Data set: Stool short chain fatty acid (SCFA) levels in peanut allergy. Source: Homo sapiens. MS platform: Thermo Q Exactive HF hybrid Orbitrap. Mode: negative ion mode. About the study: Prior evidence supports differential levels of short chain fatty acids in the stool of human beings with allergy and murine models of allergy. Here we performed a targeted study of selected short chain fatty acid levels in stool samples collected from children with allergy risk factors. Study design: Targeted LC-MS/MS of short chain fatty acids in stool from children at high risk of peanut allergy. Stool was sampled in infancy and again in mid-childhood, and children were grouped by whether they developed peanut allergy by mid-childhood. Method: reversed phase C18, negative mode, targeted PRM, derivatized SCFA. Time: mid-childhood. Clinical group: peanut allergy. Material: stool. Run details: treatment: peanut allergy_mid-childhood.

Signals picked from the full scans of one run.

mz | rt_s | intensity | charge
161.9127 | 623 | 4.9e3 | -
315.1602 | 623 | 1.3e4 | -
320.8712 | 623 | 5.3e3 | -
297.2441 | 623 | 2.3e4 | 1
235.9903 | 623 | 8.9e3 | -
172.8295 | 623 | 4.8e3 | -
248.0800 | 624 | 7.4e3 | -
181.0158 | 624 | 7.0e3 | -
327.2178 | 624 | 6.9e3 | -
488.8288 | 624 | 5.2e3 | -
353.1430 | 624 | 1.4e4 | -
174.9964 | 624 | 1.2e4 | -
386.1726 | 624 | 6.9e3 | -
261.9193 | 624 | 5.7e3 | -
265.0307 | 624 | 5.1e3 | -
215.0510 | 624 | 1.6e4 | -
367.1364 | 624 | 1.5e4 | -
339.1814 | 624 | 9.8e3 | -
261.1889 | 624 | 5.7e3 | -
356.8308 | 624 | 5.3e3 | -
253.1445 | 624 | 4.9e3 | -
336.8561 | 624 | 4.9e3 | -
463.1383 | 624 | 8.3e3 | -
381.1147 | 624 | 6.3e3 | -
182.9879 | 624 | 5.3e3 | -
287.9057 | 624 | 5.1e3 | -
287.2230 | 625 | 7.6e3 | -
361.1661 | 625 | 7.4e3 | -
203.0559 | 625 | 5.6e3 | -
225.1494 | 625 | 5.2e3 | -
277.9065 | 625 | 4.9e3 | -
199.1334 | 625 | 5.7e3 | -
241.1056 | 625 | 5.3e3 | -
215.1649 | 625 | 1.4e4 | -
339.9087 | 625 | 7.0e3 | -
288.9535 | 625 | 5.9e3 | -
255.1601 | 625 | 5.9e3 | -
156.8944 | 625 | 5.5e3 | -
200.1287 | 625 | 4.9e3 | -
495.0988 | 626 | 1.2e4 | -
379.0798 | 626 | 1.1e4 | -
171.8311 | 626 | 1.1e4 | -
153.9323 | 626 | 6.4e3 | -
317.8923 | 626 | 5.6e3 | -
325.0801 | 626 | 4.8e3 | -
297.0621 | 626 | 2.2e4 | -
488.0813 | 626 | 1.3e4 | -
174.9142 | 626 | 1.2e4 | -
235.8614 | 626 | 9.0e3 | -
411.1337 | 626 | 5.7e3 | -
379.9221 | 626 | 6.3e3 | -
162.8926 | 626 | 6.0e3 | -
313.1649 | 627 | 2.0e4 | -
432.8655 | 627 | 5.4e3 | -
217.1442 | 627 | 5.0e3 | -
371.1899 | 627 | 2.0e4 | 1
156.9244 | 627 | 6.6e3 | -
339.1273 | 627 | 6.3e3 | -
222.9108 | 627 | 4.8e3 | -
248.0799 | 628 | 6.6e3 | -
297.2442 | 628 | 1.9e4 | -
342.8729 | 628 | 6.3e3 | -
184.8949 | 628 | 4.8e3 | -
171.8312 | 628 | 8.5e3 | -
423.1828 | 628 | 7.2e3 | -
163.9405 | 628 | 5.6e3 | -
327.2177 | 629 | 7.6e3 | -
282.9365 | 629 | 5.9e3 | -
205.0865 | 629 | 5.5e3 | -
392.8698 | 629 | 5.7e3 | -
227.1286 | 629 | 5.0e3 | -
252.8834 | 629 | 5.0e3 | -
356.1985 | 629 | 1.4e4 | -
484.2205 | 629 | 1.4e4 | -
299.1864 | 629 | 1.3e4 | -
397.1164 | 629 | 6.9e3 | -
351.2179 | 629 | 6.1e3 | -
257.1395 | 629 | 5.7e3 | -
183.0268 | 629 | 5.1e3 | -
244.1634 | 629 | 5.3e3 | -
357.1912 | 629 | 5.1e3 | -
345.9018 | 629 | 4.9e3 | -
221.0816 | 630 | 1.2e4 | -
397.2233 | 630 | 6.7e3 | -
166.9259 | 630 | 5.8e3 | -
312.1358 | 630 | 5.4e3 | -
219.8451 | 630 | 5.2e3 | -
433.8368 | 630 | 4.9e3 | -
171.8310 | 630 | 8.4e3 | -
341.1606 | 630 | 6.0e3 | -
363.8696 | 630 | 5.8e3 | -
319.1553 | 630 | 2.3e4 | -
297.0619 | 630 | 1.8e4 | -
385.1694 | 630 | 1.3e4 | -
237.8974 | 630 | 4.8e3 | -
283.1552 | 630 | 6.7e3 | -
248.8999 | 630 | 6.7e3 | -
237.9243 | 630 | 5.6e3 | -
225.1494 | 630 | 5.1e3 | -
230.9087 | 630 | 4.9e3 | -
382.8616 | 631 | 5.6e3 | -
411.8939 | 631 | 4.8e3 | -
174.9140 | 631 | 1.2e4 | -
447.1274 | 631 | 9.5e3 | -
329.0894 | 631 | 5.7e3 | -
425.0966 | 631 | 5.0e3 | -
171.8310 | 632 | 8.4e3 | -
174.9976 | 632 | 9.0e3 | -
287.2231 | 632 | 8.7e3 | -
367.9067 | 632 | 5.1e3 | -
342.8731 | 632 | 5.0e3 | -
299.1288 | 632 | 1.1e4 | -
180.9290 | 632 | 7.1e3 | -
225.9154 | 632 | 5.5e3 | -
458.8620 | 632 | 5.0e3 | -
313.1755 | 633 | 5.8e3 | -
324.9427 | 633 | 5.6e3 | -
359.1714 | 633 | 1.1e4 | -
349.1659 | 633 | 6.5e3 | -
218.9340 | 633 | 4.9e3 | -
202.9179 | 633 | 4.9e3 | -
371.1900 | 634 | 2.5e4 | -
323.9005 | 634 | 6.9e3 | -
345.9019 | 634 | 4.8e3 | -
259.8163 | 634 | 4.8e3 | -
171.8310 | 634 | 7.8e3 | -
160.9146 | 634 | 6.6e3 | -
171.0267 | 634 | 5.7e3 | -
329.2336 | 634 | 4.7e3 | -
393.1356 | 634 | 2.2e4 | -
297.2436 | 634 | 1.4e4 | -
261.1889 | 634 | 6.4e3 | -
266.9101 | 634 | 5.4e3 | -
295.8820 | 634 | 4.8e3 | -
387.1148 | 634 | 5.6e3 | -
461.1233 | 634 | 5.5e3 | -
385.9392 | 634 | 4.8e3 | -
252.8834 | 634 | 4.7e3 | -
235.9902 | 635 | 8.9e3 | -
168.8354 | 635 | 7.3e3 | -
411.8940 | 635 | 5.1e3 | -
339.9095 | 635 | 4.8e3 | -
387.8759 | 635 | 7.0e3 | -
425.1619 | 635 | 6.4e3 | -
215.1649 | 636 | 8.7e3 | -
413.0735 | 636 | 7.5e3 | -
222.8856 | 636 | 6.1e3 | -
243.1237 | 636 | 5.0e3 | -
171.8312 | 636 | 8.6e3 | -
458.1881 | 636 | 8.3e3 | -
373.1037 | 636 | 7.6e3 | -
493.1613 | 636 | 7.9e3 | -
439.0944 | 636 | 5.9e3 | -
371.1067 | 637 | 1.8e4 | -
443.1061 | 637 | 1.4e4 | -
398.1257 | 637 | 8.1e3 | -
362.1725 | 637 | 7.5e3 | -
403.8786 | 637 | 6.3e3 | -
369.1743 | 637 | 8.0e3 | -
496.3214 | 637 | 7.3e3 | -
410.1702 | 637 | 6.2e3 | -
218.9340 | 637 | 5.9e3 | -
292.8707 | 637 | 5.2e3 | -
355.1224 | 637 | 5.3e3 | -
254.9057 | 638 | 5.6e3 | -
437.8488 | 638 | 5.1e3 | -
369.8611 | 638 | 4.8e3 | -
267.1062 | 638 | 7.9e3 | -
163.9405 | 638 | 5.5e3 | -
270.0887 | 639 | 1.1e4 | -
290.1975 | 639 | 1.0e4 | -
372.1758 | 639 | 1.2e4 | -
305.1185 | 639 | 1.0e4 | -
182.9879 | 639 | 5.1e3 | -
351.1240 | 639 | 2.0e4 | 1
419.0763 | 639 | 8.5e3 | -
367.9066 | 639 | 5.0e3 | -
327.2177 | 639 | 5.8e3 | -
317.8923 | 639 | 5.1e3 | -
425.1257 | 639 | 4.8e3 | -
166.0137 | 639 | 4.8e3 | -
339.9086 | 640 | 6.8e3 | -
341.0598 | 640 | 6.7e3 | -
222.8856 | 640 | 6.0e3 | -
243.1600 | 640 | 2.1e4 | -
397.2234 | 640 | 1.6e4 | -
368.0787 | 640 | 6.1e3 | -
253.9036 | 640 | 6.6e3 | -
239.1287 | 640 | 5.6e3 | -
215.0510 | 640 | 4.9e3 | -
351.2180 | 640 | 7.3e3 | -
156.9244 | 640 | 5.3e3 | -
329.2335 | 641 | 9.7e3 | -
279.9547 | 641 | 6.7e3 | -
265.0308 | 641 | 5.9e3 | -
285.1076 | 641 | 6.9e3 | -
339.1814 | 641 | 1.6e4 | -
382.1359 | 641 | 1.4e4 | -
342.9477 | 641 | 8.0e3 | -
171.8308 | 641 | 7.4e3 | -
